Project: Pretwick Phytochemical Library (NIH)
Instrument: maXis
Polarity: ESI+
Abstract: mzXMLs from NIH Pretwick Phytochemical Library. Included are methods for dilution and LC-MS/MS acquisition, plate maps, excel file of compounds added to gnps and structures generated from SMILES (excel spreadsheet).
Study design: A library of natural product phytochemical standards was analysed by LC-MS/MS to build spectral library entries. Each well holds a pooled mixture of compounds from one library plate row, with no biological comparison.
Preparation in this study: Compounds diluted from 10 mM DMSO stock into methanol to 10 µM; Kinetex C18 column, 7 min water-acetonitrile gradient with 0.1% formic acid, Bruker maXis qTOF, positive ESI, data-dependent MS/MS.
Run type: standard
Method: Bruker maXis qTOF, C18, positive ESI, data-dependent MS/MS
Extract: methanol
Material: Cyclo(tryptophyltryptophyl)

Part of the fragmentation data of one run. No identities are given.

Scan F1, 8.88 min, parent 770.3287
(104.105;11)
(108.081;100)
(109.080;33)
(110.042;10)
(131.163;12)
(135.009;10)
(158.965;12)
(161.129;10)
(194.996;11)
(219.052;10)
(226.894;12)
(226.950;35)
(245.076;11)
(253.877;17)
(265.954;10)
(267.104;9)
(270.144;9)
(291.356;10)
(309.135;10)
(310.252;11)
(362.933;10)
(383.221;10)
(426.865;12)
(540.766;9)
(566.250;10)
(677.454;10)
(685.435;13)
(768.615;10)

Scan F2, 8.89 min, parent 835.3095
(111.023;5)
(158.966;7)
(159.024;6)
(171.069;5)
(171.101;5)
(172.108;9)
(173.079;100)
(174.082;15)
(175.085;8)
(175.121;13)
(175.953;6)
(226.947;22)
(265.960;5)
(267.114;6)
(270.972;6)
(281.174;5)
(289.142;6)
(299.112;5)
(305.246;6)
(312.187;6)
(361.914;7)
(366.899;5)
(397.205;5)
(432.910;5)
(685.436;18)
(686.443;10)
(832.596;7)
(832.907;8)

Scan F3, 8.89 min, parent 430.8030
(145.839;35)
(149.026;22)
(158.963;58)
(211.087;24)
(226.951;27)
(291.186;21)
(293.037;12)
(310.277;28)
(311.296;100)
(312.292;10)
(313.288;13)
(371.139;21)
(374.810;26)
(424.824;18)
(428.066;8)
(428.099;8)
(428.231;29)
(429.245;26)

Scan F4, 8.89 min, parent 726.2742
(685.435;100)
(686.437;42)
(687.442;12)
(688.442;2)

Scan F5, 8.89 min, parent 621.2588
(101.055;89)
(132.102;64)
(139.925;60)
(142.936;63)
(153.008;84)
(169.009;63)
(193.086;69)
(226.957;64)
(242.953;63)
(250.165;66)
(251.009;61)
(265.970;90)
(283.257;73)
(311.294;81)
(312.303;63)
(386.262;89)
(409.153;56)
(475.271;56)
(505.846;71)
(518.960;84)
(566.804;56)
(583.533;58)
(584.385;97)
(586.349;63)
(598.021;66)
(618.449;58)
(618.512;55)
(619.416;100)

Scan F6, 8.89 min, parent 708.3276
(122.096;48)
(132.981;58)
(158.961;53)
(163.032;42)
(167.849;40)
(175.948;44)
(204.079;48)
(216.919;40)
(226.948;42)
(228.092;45)
(242.866;59)
(262.125;40)
(302.204;41)
(308.152;52)
(328.085;54)
(362.828;44)
(371.158;74)
(416.225;44)
(439.197;56)
(441.194;44)
(495.260;64)
(496.281;52)
(551.325;58)
(575.422;45)
(607.398;93)
(663.444;66)
(688.454;41)
(706.514;100)

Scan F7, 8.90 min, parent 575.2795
(129.992;13)
(163.032;16)
(226.951;16)
(243.946;15)
(249.149;14)
(285.243;13)
(301.208;14)
(302.176;13)
(320.776;13)
(333.170;19)
(351.176;49)
(352.181;16)
(371.159;24)
(371.338;15)
(388.083;13)
(396.404;16)
(429.748;13)
(437.290;15)
(438.255;16)
(439.240;17)
(457.082;18)
(463.303;100)
(464.307;84)
(508.104;16)
(559.842;18)
(570.829;15)
(572.395;14)
(573.416;13)

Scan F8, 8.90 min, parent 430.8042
(135.113;34)
(158.963;81)
(159.009;34)
(163.159;54)
(175.943;42)
(193.020;22)
(226.954;25)
(296.094;37)
(309.271;29)
(309.856;18)
(310.287;62)
(310.933;38)
(311.242;15)
(311.291;100)
(311.772;11)
(311.849;13)
(312.289;28)
(312.662;14)
(329.233;22)
(340.339;30)
(427.087;31)
(427.120;17)
(428.318;26)
(429.158;22)
(429.233;47)

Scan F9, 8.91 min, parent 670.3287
(107.970;24)
(109.067;33)
(189.061;32)
(226.945;22)
(260.157;28)
(265.967;24)
(274.064;28)
(283.262;66)
(284.272;30)
(297.266;24)
(311.293;67)
(312.295;44)
(329.244;24)
(334.128;53)
(375.311;24)
(429.241;25)
(432.910;24)
(446.258;100)
(447.266;38)
(555.358;23)
(558.378;46)
(559.368;43)
(559.578;27)
(633.918;25)
(637.973;27)
(638.848;36)
(640.922;21)
(668.563;39)

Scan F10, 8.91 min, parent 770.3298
(108.061;12)
(108.081;100)
(109.081;19)
(122.098;12)
(158.966;20)
(180.979;10)
(210.983;9)
(213.006;12)
(214.146;10)
(217.112;11)
(226.952;47)
(292.958;10)
(295.988;11)
(305.186;10)
(335.211;9)
(357.145;11)
(362.921;16)
(377.133;11)
(397.221;9)
(442.185;13)
(447.908;15)
(551.352;9)
(685.416;17)
(688.109;9)
(705.525;9)
(711.495;9)
(739.514;9)
(753.981;9)

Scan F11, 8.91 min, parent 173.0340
(104.994;71)
(115.058;64)
(128.050;43)
(130.069;39)
(131.074;54)
(145.077;52)
(147.193;6)
(156.087;47)
(157.099;52)
(159.094;100)
(160.098;98)

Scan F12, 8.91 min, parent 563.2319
(95.008;64)
(158.963;100)
(225.111;67)
(226.949;46)
(227.954;44)
(229.151;49)
(259.755;28)
(265.779;44)
(282.296;52)
(296.351;58)
(302.218;56)
(311.329;38)
(324.684;52)
(357.145;52)
(371.157;44)
(371.810;17)
(427.124;36)
(444.389;75)
(475.293;44)
(502.874;42)
(506.553;56)
(526.820;68)
(544.117;43)
(559.503;38)
(560.401;42)
(560.432;56)
(560.501;36)
(561.392;93)

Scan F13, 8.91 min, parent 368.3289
(186.889;44)
(201.184;45)
(219.117;67)
(233.215;36)
(268.987;56)
(269.160;29)
(281.060;41)
(286.232;8)
(309.170;45)
(324.064;65)
(324.323;100)
(325.269;17)
(325.337;39)
(337.167;42)
(351.350;18)
(352.313;44)
(364.961;38)
(365.298;8)

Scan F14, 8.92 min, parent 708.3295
(137.131;26)
(145.911;27)
(155.076;30)
(164.134;25)
(208.136;26)
(233.185;26)
(249.146;34)
(253.747;26)
(362.225;25)
(372.171;27)
(379.816;29)
(441.215;42)
(469.807;26)
(478.774;25)
(495.266;100)
(496.279;63)
(551.380;24)
(553.339;24)
(554.355;24)
(575.436;27)
(597.486;28)
(605.471;25)
(607.387;45)
(640.433;26)
(665.472;40)
(705.502;41)
(705.512;36)
(706.520;58)

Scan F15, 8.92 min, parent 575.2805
(116.061;5)
(128.950;5)
(165.096;6)
(169.980;5)
(227.038;5)
(253.177;5)
(293.162;5)
(293.759;5)
(295.200;4)
(333.182;9)
(350.790;6)
(351.176;21)
(352.175;9)
(371.167;17)
(462.510;4)
(462.994;5)
(463.301;100)
(464.303;30)
(464.359;4)
(464.704;5)
(468.827;5)
(493.252;5)
(500.003;5)
(502.016;4)
(515.442;5)
(573.407;7)
(573.422;8)
(573.524;5)

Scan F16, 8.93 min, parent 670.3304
(107.964;22)
(121.859;27)
(134.999;23)
(160.964;25)
(243.941;22)
(283.261;29)
(292.301;24)
(294.940;25)
(302.106;24)
(311.293;100)
(312.299;30)
(316.118;46)
(334.135;24)
(336.925;24)
(344.271;24)
(371.165;25)
(372.167;28)
(434.136;27)
(446.248;35)
(447.263;28)
(516.301;22)
(533.114;23)
(558.376;36)
(559.378;33)
(633.416;28)
(665.180;24)
(666.418;29)
(668.647;30)

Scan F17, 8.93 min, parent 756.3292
(95.068;33)
(107.964;30)
(129.985;57)
(135.005;32)
(157.102;30)
(213.012;34)
(216.092;29)
(219.921;32)
(270.992;38)
(320.166;37)
(344.973;33)
(352.806;34)
(365.908;30)
(430.932;33)
(431.929;37)
(451.000;30)
(472.268;33)
(473.259;31)
(584.398;43)
(629.455;30)
(644.412;42)
(685.426;100)
(686.425;51)
(686.436;47)
(687.444;37)
(689.843;32)
(705.831;32)
(753.618;30)

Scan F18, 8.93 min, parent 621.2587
(99.872;41)
(135.002;47)
(147.964;46)
(158.956;32)
(185.157;50)
(226.939;34)
(283.256;46)
(292.069;32)
(311.301;30)
(341.356;70)
(344.740;39)
(356.873;44)
(358.371;33)
(419.230;58)
(449.991;30)
(478.343;37)
(530.489;30)
(582.807;44)
(585.390;37)
(588.582;41)
(613.233;31)
(618.394;31)
(618.605;34)
(618.845;33)
(619.295;32)
(619.408;100)
(619.483;48)
(619.536;46)

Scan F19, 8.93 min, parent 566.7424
(109.063;26)
(123.119;24)
(158.074;21)
(158.963;73)
(161.020;19)
(181.048;26)
(193.053;23)
(226.949;88)
(229.006;17)
(250.140;28)
(264.926;24)
(283.286;20)
(292.866;22)
(298.299;28)
(309.323;21)
(318.850;30)
(346.894;31)
(371.150;17)
(426.207;26)
(430.288;23)
(471.105;17)
(532.361;25)
(552.968;27)
(561.410;20)
(563.373;100)
(564.375;38)
(564.493;18)
(564.600;22)

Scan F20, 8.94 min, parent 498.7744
(158.966;100)
(159.026;9)
(160.979;41)
(226.950;39)
(227.068;31)
(227.908;6)
(237.146;50)
(320.865;26)
(361.180;29)
(389.189;33)
(419.185;26)
(429.104;32)
(457.332;29)
(458.282;29)
(496.338;20)
(497.243;20)

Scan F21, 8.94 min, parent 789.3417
(106.065;16)
(108.069;18)
(122.097;66)
(123.093;42)
(124.099;28)
(125.112;17)
(130.157;100)
(158.966;16)
(217.109;21)
(226.058;16)
(226.952;58)
(261.073;16)
(271.985;17)
(279.089;17)
(279.141;17)
(421.250;15)
(424.757;19)
(439.206;29)
(495.294;17)
(505.293;19)
(537.378;17)
(551.332;42)
(617.404;17)
(618.414;36)
(670.813;17)
(729.536;23)
(785.533;25)
(786.593;17)

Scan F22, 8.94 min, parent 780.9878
(106.067;16)
(107.072;12)
(118.122;29)
(122.096;100)
(123.094;22)
(124.083;10)
(140.073;9)
(153.013;15)
(158.963;11)
(178.992;10)
(179.101;12)
(209.030;12)
(243.946;10)
(275.089;10)
(283.259;10)
(297.098;11)
(315.182;9)
(357.088;11)
(371.163;12)
(437.298;15)
(439.197;10)
(453.285;13)
(503.118;9)
(563.539;10)
(566.874;10)
(596.809;12)
(658.892;14)
(717.559;9)

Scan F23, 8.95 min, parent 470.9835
(116.052;42)
(117.052;11)
(121.036;9)
(129.987;21)
(142.068;8)
(150.959;7)
(152.027;9)
(170.102;9)
(172.115;100)
(173.117;19)
(174.113;11)
(178.173;12)
(204.088;9)
(208.085;8)
(237.947;10)
(268.012;9)
(282.697;10)
(285.024;9)
(286.030;9)
(286.175;10)
(286.990;9)
(289.037;9)
(307.377;10)
(329.189;10)
(430.289;9)
(447.251;8)
(447.756;13)
(469.453;8)

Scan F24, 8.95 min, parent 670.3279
(122.094;23)
(158.963;28)
(226.952;64)
(238.180;26)
(243.938;26)
(265.964;27)
(283.262;41)
(311.291;99)
(312.296;80)
(329.229;26)
(334.121;61)
(335.127;25)
(362.917;24)
(385.211;24)
(401.034;23)
(420.433;26)
(446.253;61)
(446.289;24)
(558.372;100)
(559.370;43)
(560.389;29)
(571.538;23)
(577.587;32)
(599.896;31)
(665.766;26)
(668.346;24)
(668.392;24)
(668.600;50)

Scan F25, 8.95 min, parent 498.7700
(118.049;27)
(123.123;18)
(155.048;26)
(158.967;100)
(160.969;22)
(181.083;31)
(184.887;52)
(192.967;23)
(226.950;26)
(226.961;26)
(227.963;24)
(237.014;23)
(244.033;22)
(247.913;30)
(280.997;17)
(289.101;28)
(299.163;16)
(337.097;30)
(342.262;18)
(366.339;16)
(373.331;16)
(433.212;22)
(479.445;23)
(490.291;31)
(495.403;20)
(496.321;30)
(496.498;22)
(496.823;28)

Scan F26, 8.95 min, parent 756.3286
(95.064;40)
(123.101;34)
(132.986;36)
(135.004;49)
(139.093;41)
(151.042;36)
(158.966;36)
(203.017;41)
(213.991;39)
(226.952;58)
(230.926;35)
(236.953;37)
(255.220;34)
(265.962;36)
(324.978;37)
(338.158;39)
(376.086;34)
(421.152;36)
(437.231;33)
(495.257;36)
(645.421;37)
(683.647;34)
(685.439;90)
(686.436;100)
(689.352;34)
(691.444;39)
(713.391;33)
(753.543;33)

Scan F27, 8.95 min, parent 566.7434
(96.070;18)
(129.990;17)
(153.072;25)
(156.987;14)
(158.963;87)
(181.049;13)
(185.117;15)
(195.822;19)
(199.058;17)
(226.947;100)
(227.957;15)
(229.091;13)
(244.923;12)
(246.208;19)
(253.136;16)
(271.143;13)
(282.276;12)
(286.141;13)
(379.164;14)
(439.169;15)
(522.602;12)
(523.586;14)
(530.297;17)
(563.375;37)
(563.794;17)
(564.281;14)
(564.382;49)
(564.622;12)

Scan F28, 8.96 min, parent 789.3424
(107.070;39)
(122.098;97)
(123.099;33)
(124.087;57)
(124.104;32)
(128.151;38)
(129.990;37)
(130.157;91)
(133.986;35)
(187.073;58)
(189.097;57)
(196.846;35)
(217.077;38)
(223.106;37)
(226.950;100)
(230.255;33)
(233.082;33)
(269.110;34)
(279.086;65)
(283.035;33)
(430.914;36)
(465.279;37)
(487.277;51)
(507.290;36)
(618.414;46)
(729.502;36)
(786.552;44)
(787.566;52)

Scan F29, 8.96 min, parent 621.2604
(137.114;56)
(148.922;72)
(179.866;54)
(196.143;81)
(221.972;49)
(226.951;56)
(265.960;50)
(273.103;51)
(283.267;49)
(284.816;50)
(291.234;53)
(304.839;56)
(325.229;73)
(338.352;57)
(340.354;49)
(348.996;50)
(389.217;100)
(438.272;90)
(467.385;62)
(468.789;91)
(535.557;51)
(556.324;53)
(575.374;66)
(594.119;50)
(609.582;50)
(617.435;57)
(618.340;51)
(619.417;79)

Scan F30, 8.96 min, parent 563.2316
(119.966;31)
(135.117;26)
(156.950;31)
(158.964;66)
(173.080;25)
(180.149;38)
(204.119;25)
(226.954;100)
(282.048;26)
(282.276;24)
(289.751;27)
(293.868;27)
(310.298;26)
(331.120;28)
(348.145;30)
(409.197;32)
(473.043;29)
(515.339;23)
(526.358;25)
(526.819;26)
(532.357;34)
(533.850;33)
(542.335;37)
(559.851;43)
(560.424;27)
(561.329;24)
(561.396;50)
(561.441;30)
